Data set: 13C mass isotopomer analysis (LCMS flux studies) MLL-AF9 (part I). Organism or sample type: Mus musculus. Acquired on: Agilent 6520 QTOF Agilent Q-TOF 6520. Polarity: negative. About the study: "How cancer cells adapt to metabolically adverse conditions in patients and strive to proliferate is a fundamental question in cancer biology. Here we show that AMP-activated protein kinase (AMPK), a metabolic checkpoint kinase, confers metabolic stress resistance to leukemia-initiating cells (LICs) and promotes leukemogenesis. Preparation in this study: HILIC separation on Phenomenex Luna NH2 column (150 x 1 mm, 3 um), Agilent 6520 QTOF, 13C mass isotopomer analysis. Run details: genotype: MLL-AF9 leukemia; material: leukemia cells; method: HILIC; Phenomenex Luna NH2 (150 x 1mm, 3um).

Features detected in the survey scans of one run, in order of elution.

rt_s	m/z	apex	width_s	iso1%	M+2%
855	327.030	2.7e3	26	-	-
855	637.227	1.6e3	38	-	-
855	276.049	1.4e3	16	-	-
855	291.114	1.3e3	5	-	-
855	518.976	1.3e3	7	-	-
856	255.232	3.0e3	150	-	-
856	311.095	1.5e3	11	-	-
857	290.112	2.6e3	7	-	-
857	327.034	2.3e3	27	-	-
857	501.263	2.1e3	82	-	-
857	271.151	1.8e3	10	-	-
857	513.293	1.8e3	45	-	-
857	261.055	1.5e3	30	-	-
857	389.122	1.4e3	27	-	-
857	285.097	1.2e3	36	-	-
858	271.101	2.7e3	11	-	-
858	331.102	2.6e3	77	-	-
858	329.092	2.1e3	77	-	-
858	304.061	1.3e3	10	-	-
858	250.059	1.2e3	19	-	-
859	274.051	3.3e3	75	-	-
859	239.033	1.8e3	5	-	-
859	122.984	1.5e3	21	-	-
860	388.131	2.8e3	35	-	-
860	317.096	1.8e3	73	-	-
860	260.087	1.6e3	8	-	-
860	431.177	1.5e3	22	35	-
860	248.044	1.4e3	71	-	-
861	347.091	1.7e3	52	-	-
861	326.034	1.5e3	76	-	-
861	171.076	1.5e3	17	-	-
861	545.287	1.3e3	22	-	-
861	171.038	1.2e3	7	-	-
862	78.959	3.4e3	15	-	-
862	486.248	1.7e3	63	-	-
862	531.281	1.3e3	45	-	-
863	317.093	1.5e3	13	-	-
863	277.940	1.2e3	15	-	-
864	644.315	3.8e3	8	87	-
864	330.080	1.7e3	39	-	-
864	390.132	1.4e3	9	-	-
865	195.032	2.5e3	119	-	-
865	529.286	1.7e3	10	-	-
865	270.936	1.7e3	18	-	-
865	515.280	1.7e3	18	-	-
865	444.235	1.4e3	80	-	-
865	177.026	1.2e3	5	-	-
865	415.176	1.2e3	77	-	-
866	345.089	3.9e3	93	-	-
866	371.244	2.8e3	11	-	-
866	147.011	1.3e3	49	-	-
866	580.256	1.2e3	173	-	-
867	469.286	2.1e3	10	-	-
867	630.300	1.6e3	8	79	-
867	488.257	1.4e3	28	-	-
868	331.106	2.3e3	9	-	-
868	489.271	1.8e3	64	-	-
868	357.226	1.8e3	6	-	-
868	468.274	1.6e3	4	-	-
868	459.245	1.5e3	6	-	-
868	517.269	1.4e3	24	-	-
868	471.266	1.3e3	12	-	-
868	461.256	1.2e3	12	-	-
868	360.142	1.2e3	16	-	-
869	467.278	4.5e3	9	-	-
869	727.282	2.3e3	7	46	-
869	472.246	1.6e3	85	-	-
869	502.251	1.6e3	28	-	-
869	329.924	1.5e3	24	-	-
869	195.812	1.4e3	5	-	-
869	527.276	1.2e3	83	-	-
870	283.261	1.8e3	19	-	-
870	515.269	1.3e3	10	-	-
870	388.976	1.2e3	7	-	-
870	621.286	1.2e3	12	64	-
870	435.252	1.2e3	8	-	-
871	329.195	2.1e3	7	-	-
871	776.382	1.9e3	5	46	-
871	545.276	1.3e3	31	-	-
871	543.281	1.2e3	51	-	-
871	623.255	1.2e3	5	-	-
872	417.210	3.8e3	7	38	-
872	437.266	3.7e3	13	32	-
872	919.419	2.5e3	8	50	-
872	473.242	1.2e3	23	-	-
873	403.196	2.7e3	7	-	-
873	859.371	2.5e3	7	-	-
873	913.397	1.7e3	10	65	-
874	505.265	1.8e3	12	-	-
874	640.279	1.6e3	145	-	-
874	411.681	1.4e3	7	-	-
874	921.461	1.2e3	7	97	-
875	177.032	3.8e3	18	-	-
875	179.045	1.9e3	14	-	-
875	143.104	1.6e3	13	-	-
875	255.083	1.2e3	9	-	-
876	260.088	4.9e3	14	-	-
876	344.029	3.3e3	14	-	-
876	635.143	3.3e3	7	-	-
876	160.006	3.2e3	15	-	-
876	210.087	2.9e3	15	-	-
876	311.091	2.4e3	14	-	-
876	197.054	2.4e3	14	-	-
876	184.107	1.8e3	15	-	-
876	141.066	1.7e3	11	-	-
876	199.070	1.5e3	12	-	-
876	216.099	1.4e3	5	-	-
877	366.041	3.1e3	14	-	-
877	329.066	3.0e3	9	-	-
877	198.086	1.8e3	14	-	-
877	301.166	1.8e3	14	-	-
877	603.288	1.7e3	11	59	-
877	310.079	1.7e3	8	-	-
877	181.060	1.6e3	11	-	-
877	185.059	1.4e3	6	-	-
877	345.181	1.2e3	8	-	-
877	516.259	1.2e3	13	-	-
878	628.293	4.5e3	9	-	-
878	155.081	2.2e3	14	-	-
878	375.165	2.2e3	10	-	-
878	153.065	2.1e3	12	-	-
878	682.302	1.5e3	7	73	-
879	643.293	3.4e3	8	36	18
879	145.059	2.0e3	16	-	-
879	127.050	1.8e3	10	-	-
879	401.200	1.6e3	4	-	-
879	432.181	1.4e3	5	-	-
879	288.971	1.2e3	9	-	-
879	344.180	1.2e3	6	-	-
880	418.173	1.4e3	5	-	-
880	921.372	1.4e3	7	100	-
881	585.251	2.8e3	7	32	-
882	617.246	2.2e3	8	-	-
882	197.807	1.7e3	26	-	-
882	429.203	1.7e3	6	-	-
883	458.220	2.0e3	17	-	-
883	287.153	1.6e3	8	-	-
883	325.171	1.3e3	9	-	-
883	459.211	1.2e3	8	-	-
884	1085.548	3.3e3	10	113	-
884	1114.066	1.7e3	10	113	-
884	543.253	1.6e3	9	-	-
884	320.077	1.5e3	17	-	-
885	479.167	3.2e3	7	-	-
885	329.080	1.9e3	6	-	-
885	342.164	1.7e3	8	-	-
885	567.292	1.2e3	7	-	-
886	240.097	1.7e3	18	-	-
886	502.240	1.6e3	11	-	-
886	472.233	1.4e3	5	-	-
886	760.294	1.3e3	12	41	-
887	251.058	4.1e3	8	-	-
887	253.074	2.9e3	8	-	-
887	401.177	1.6e3	8	-	-
887	332.137	1.4e3	8	-	-
888	251.057	3.1e3	6	-	-
888	444.229	1.5e3	14	-	-
888	311.175	1.4e3	12	-	-
888	445.204	1.4e3	13	-	-
888	723.332	1.4e3	7	58	-
888	376.135	1.3e3	9	-	-
888	145.093	1.3e3	23	-	-
888	367.238	1.2e3	18	-	-
889	486.245	1.8e3	4	-	-
889	239.058	1.8e3	7	-	-
889	415.178	1.7e3	10	-	-
889	389.127	1.6e3	21	-	-
889	359.152	1.6e3	8	-	-
889	423.095	1.6e3	54	-	-
889	317.104	1.5e3	7	-	-
889	285.103	1.4e3	10	-	-
890	319.088	3.1e3	9	-	-
890	327.034	2.4e3	18	-	-
890	417.181	1.6e3	22	-	-
891	271.157	2.5e3	21	-	-
891	465.155	2.0e3	36	-	-
891	360.142	1.5e3	22	-	-
891	311.910	1.4e3	33	-	-
891	474.229	1.2e3	9	-	-
892	231.100	3.8e3	7	-	-
892	293.113	3.0e3	8	17	-
892	136.891	2.2e3	63	-	-
892	143.106	1.7e3	40	-	-
892	390.132	1.5e3	18	-	-
892	374.151	1.4e3	27	-	-
892	488.263	1.2e3	22	-	-
893	260.919	3.7e3	33	-	-
893	517.267	1.4e3	30	-	-
893	422.110	1.2e3	18	-	-
893	379.907	1.2e3	26	-	-
894	332.915	4.3e3	37	-	-
894	345.089	3.6e3	22	-	-
894	372.136	2.1e3	27	-	-
894	235.180	1.3e3	88	-	-
894	244.118	1.3e3	6	-	-
895	289.100	2.1e3	6	-	-
895	399.051	2.1e3	35	35	54
895	347.097	2.0e3	15	-	-
895	332.110	1.8e3	13	-	-
895	431.178	1.6e3	24	-	-
